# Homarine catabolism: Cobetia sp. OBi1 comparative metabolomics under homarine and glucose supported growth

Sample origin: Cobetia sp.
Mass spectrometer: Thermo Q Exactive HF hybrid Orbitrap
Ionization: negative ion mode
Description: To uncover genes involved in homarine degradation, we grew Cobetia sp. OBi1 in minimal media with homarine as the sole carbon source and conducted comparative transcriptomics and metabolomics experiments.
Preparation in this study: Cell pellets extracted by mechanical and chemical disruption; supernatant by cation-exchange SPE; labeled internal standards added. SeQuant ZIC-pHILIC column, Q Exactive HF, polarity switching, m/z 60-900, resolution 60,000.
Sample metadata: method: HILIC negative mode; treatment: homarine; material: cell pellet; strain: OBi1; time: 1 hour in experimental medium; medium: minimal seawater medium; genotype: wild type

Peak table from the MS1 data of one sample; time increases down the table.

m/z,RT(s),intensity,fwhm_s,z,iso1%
219.088,1111,3.6e4,32,-,-
217.072,1111,3.6e4,14,-,-
85.003,1111,3.3e4,33,-,-
126.019,1111,3.1e4,28,-,-
224.906,1111,2.8e4,10,-,-
119.060,1112,6.0e4,18,-,-
205.073,1112,5.5e4,15,-,-
169.051,1112,3.7e4,14,-,-
220.084,1112,3.4e4,15,-,-
176.057,1112,3.3e4,49,-,-
162.030,1112,3.1e4,30,-,-
96.976,1113,2.7e5,6,-,-
177.041,1115,3.2e4,102,-,-
125.899,1117,7.0e4,21,-,-
212.132,1117,4.8e4,20,-,-
111.936,1117,3.6e4,117,-,-
290.902,1117,3.0e4,6,-,-
119.035,1118,3.8e4,48,-,-
215.093,1118,2.9e4,16,-,-
61.017,1119,1.0e5,21,-,-
93.017,1119,3.0e4,32,-,-
96.976,1120,2.5e5,4,-,-
61.027,1120,4.8e4,18,-,-
180.077,1120,4.0e4,27,-,-
138.940,1120,3.2e4,79,-,-
78.972,1120,3.0e4,110,-,-
108.044,1120,3.0e4,37,-,-
61.998,1121,8.5e4,30,-,-
181.958,1121,3.3e4,7,-,-
312.902,1123,3.3e4,23,-,-
227.047,1123,3.1e4,9,-,-
141.965,1125,2.9e4,30,-,-
182.955,1125,2.8e4,14,-,-
203.057,1127,2.9e4,30,-,-
80.024,1130,3.8e4,42,-,-
96.976,1132,2.7e5,15,-,-
168.077,1133,3.8e4,121,-,-
121.059,1134,2.9e4,30,-,-
86.024,1135,2.6e5,17,-,-
173.104,1135,1.1e5,27,-,-
115.014,1135,6.7e4,97,-,-
68.024,1135,3.8e4,94,-,-
125.899,1136,6.5e4,38,-,-
176.082,1136,3.7e4,61,-,-
134.972,1136,3.3e4,61,-,-
137.054,1136,3.2e4,44,-,-
157.011,1138,6.1e4,29,-,-
158.035,1138,3.5e4,26,-,-
114.019,1139,1.4e5,140,-,-
187.070,1139,5.1e4,12,-,-
132.029,1139,3.0e4,10,-,-
96.976,1140,2.6e5,7,-,-
205.094,1140,1.3e5,29,-,-
138.093,1141,1.1e5,30,-,-
199.062,1141,4.6e4,11,-,-
243.100,1141,3.2e4,52,-,-
162.030,1141,3.0e4,5,-,-
227.047,1142,3.5e4,28,-,-
232.084,1143,2.8e4,30,-,-
311.059,1144,3.4e4,31,-,-
98.966,1145,9.0e4,9,-,-
107.933,1146,7.3e4,49,-,-
137.046,1146,5.9e4,24,-,-
61.998,1147,8.6e4,9,-,-
245.087,1147,5.8e4,24,-,-
61.009,1147,3.6e4,5,-,-
96.976,1148,2.6e5,6,-,-
182.109,1148,3.9e4,21,-,-
155.946,1148,3.6e4,33,-,-
123.030,1148,3.3e4,32,-,-
61.004,1148,3.2e4,15,-,-
128.009,1148,2.8e4,37,-,-
157.011,1149,5.7e4,8,-,-
122.035,1151,2.9e5,9,-,-
119.035,1151,3.0e4,8,-,-
61.001,1153,2.1e5,13,-,-
61.017,1153,9.4e4,23,-,-
140.993,1153,3.7e4,95,-,-
73.016,1154,3.5e4,39,-,-
152.034,1154,3.4e4,53,-,-
154.959,1155,2.8e4,60,-,-
96.976,1158,2.6e5,18,-,-
182.955,1159,3.3e4,36,-,-
90.009,1163,2.0e5,14,-,-
76.987,1163,1.9e5,14,-,-
76.003,1163,1.1e5,15,-,-
94.029,1163,9.5e4,35,-,-
127.050,1163,8.1e4,103,-,-
94.003,1163,8.0e4,15,-,-
147.030,1163,4.8e4,11,-,-
135.067,1163,4.4e4,17,-,-
122.071,1163,3.1e4,25,-,-
172.051,1163,3.0e4,54,-,-
98.966,1164,8.6e4,17,-,-
100.998,1164,3.3e4,5,-,-
66.009,1165,1.8e5,14,-,-
125.899,1166,7.8e4,17,-,-
168.041,1166,3.0e4,6,-,-
118.941,1167,1.4e5,11,-,-
129.091,1169,7.3e4,22,-,-
